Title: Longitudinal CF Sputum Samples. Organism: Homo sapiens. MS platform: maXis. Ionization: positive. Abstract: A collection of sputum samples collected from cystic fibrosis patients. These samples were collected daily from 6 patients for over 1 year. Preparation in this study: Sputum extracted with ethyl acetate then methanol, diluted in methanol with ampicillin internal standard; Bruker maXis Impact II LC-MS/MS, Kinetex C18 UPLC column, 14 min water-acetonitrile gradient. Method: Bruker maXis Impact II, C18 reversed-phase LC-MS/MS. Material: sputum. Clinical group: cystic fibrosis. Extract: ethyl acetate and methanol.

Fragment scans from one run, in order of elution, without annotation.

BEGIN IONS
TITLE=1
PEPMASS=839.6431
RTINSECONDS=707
837.6088 10
836.7603 7
836.6068 19
835.6383 12
808.5751 9
783.5704 8
782.5651 13
777.5433 9
762.6074 9
761.5841 11
749.5260 6
722.4770 8
711.5442 10
694.6209 9
652.5867 6
607.4363 28
603.4592 10
580.4340 7
577.5096 8
565.4239 11
561.4464 6
547.4147 10
477.2945 7
475.3650 6
469.2424 12
435.2902 14
409.2129 7
406.2060 7
386.1989 7
361.2703 6
295.1637 8
293.0970 7
285.0110 8
185.0843 9
184.0720 100
164.0836 8
END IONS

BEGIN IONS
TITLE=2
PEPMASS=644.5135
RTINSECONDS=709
498.3818 8
497.3794 18
409.2912 6
353.2648 10
338.2372 10
337.2342 56
265.1760 7
194.1230 6
193.1186 45
178.0896 19
177.0884 100
END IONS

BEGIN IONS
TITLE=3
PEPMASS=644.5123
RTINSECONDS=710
498.3857 10
497.3781 25
353.2623 9
338.2364 8
337.2350 39
194.1219 5
193.1185 35
178.0880 7
177.0882 100
END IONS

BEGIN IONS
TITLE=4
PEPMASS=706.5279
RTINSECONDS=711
706.5283 22
594.3933 8
563.5305 4
482.2753 8
193.1159 4
185.0751 4
184.0728 100
177.0872 8
END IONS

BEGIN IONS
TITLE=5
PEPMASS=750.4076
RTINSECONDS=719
712.3849 17
711.3826 46
710.3858 41
709.3829 100
361.2712 14
184.0732 51
END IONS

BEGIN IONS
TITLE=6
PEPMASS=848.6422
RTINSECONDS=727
848.6440 27
846.6273 17
846.4087 7
845.6222 18
844.6054 12
792.5862 6
792.5176 6
789.5809 18
788.6342 6
788.5646 11
785.5557 6
783.5723 8
782.5562 28
780.5519 13
771.5999 6
735.5230 7
723.4894 7
665.6041 6
660.4492 7
604.4619 7
597.5504 8
546.3118 7
498.3148 7
497.3236 9
389.3666 8
355.0691 10
354.2165 6
255.2388 7
229.0593 7
225.0427 7
185.0727 9
184.0749 100
179.1756 6
137.0958 8
124.9946 6
86.0971 9
END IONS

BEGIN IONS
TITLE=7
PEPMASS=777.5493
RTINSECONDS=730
777.5485 100
775.5428 30
774.5445 11
733.5521 5
732.5082 15
731.4971 17
722.4921 6
721.4741 26
717.5339 11
677.5845 4
666.4197 5
637.5530 5
634.5215 6
633.5187 15
605.3904 5
599.5032 5
598.4949 7
597.5613 4
597.4843 29
463.2280 6
392.2933 6
388.2928 5
387.2904 10
385.2758 4
340.2925 5
305.1556 4
285.0996 24
267.0869 14
187.0783 5
185.0810 15
184.0719 83
164.0069 11
146.9836 20
133.0909 5
120.9643 15
117.0968 5
END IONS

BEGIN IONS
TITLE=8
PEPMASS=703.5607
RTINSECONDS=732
703.5709 24
701.5560 8
645.3708 7
561.5359 5
559.5461 4
372.1074 5
340.2996 6
339.2930 14
337.2726 21
335.2173 6
333.2026 10
279.2626 4
269.0045 5
261.2595 7
194.0863 7
190.0232 5
185.0790 4
184.1096 5
184.0731 100
151.1474 5
104.1050 9
95.0975 5
END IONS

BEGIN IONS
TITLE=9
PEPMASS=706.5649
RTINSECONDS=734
706.5683 7
704.5678 9
704.5229 5
703.5677 28
703.5049 4
645.5470 4
594.4028 6
446.3625 4
409.7845 4
366.1562 4
336.2053 4
335.2178 22
300.0652 5
255.1640 6
247.1654 7
237.1094 5
185.0793 10
184.0737 100
128.1085 5
124.0836 5
124.0436 4
113.1294 4
END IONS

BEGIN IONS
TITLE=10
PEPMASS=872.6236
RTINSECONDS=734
872.6284 100
870.6495 13
870.5969 18
870.5112 5
814.5856 7
812.6077 17
811.6038 7
810.6140 7
808.5779 9
783.6968 5
764.5723 7
758.4888 7
699.5944 6
693.6449 10
691.6157 7
684.4977 7
676.4409 6
669.6037 8
655.4733 6
561.3675 6
543.3453 5
532.3236 6
502.3290 6
407.1266 8
395.2466 7
378.1446 8
368.2191 6
362.1650 6
347.1192 5
323.1082 7
292.1964 6
274.1403 7
241.0903 10
219.7434 5
184.0732 22
146.9822 8
END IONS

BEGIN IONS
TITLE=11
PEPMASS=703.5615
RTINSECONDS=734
703.5683 6
701.5781 5
700.5330 6
594.4086 4
548.3758 5
370.3541 6
369.3607 4
340.2877 6
338.2773 11
337.2751 18
335.2164 7
333.2231 5
329.2903 4
313.2760 4
249.2631 5
184.0735 100
124.9933 6
112.1221 7
109.0992 5
END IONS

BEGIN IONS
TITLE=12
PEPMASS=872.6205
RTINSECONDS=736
872.6215 100
870.6151 9
861.0739 4
815.5962 4
814.5892 3
812.5278 4
811.5565 4
809.5786 6
807.5905 3
806.5711 6
756.5321 4
751.4802 3
747.4578 4
700.4784 3
692.5958 3
687.5532 3
640.4242 3
606.5663 3
563.4239 3
511.3158 4
497.2390 3
420.2055 3
408.2211 4
363.1559 4
362.1569 5
334.1766 3
329.2335 3
325.1270 3
323.1175 3
316.1734 3
284.8692 4
283.2586 4
190.1213 3
184.0703 5
169.0536 4
86.0925 4
END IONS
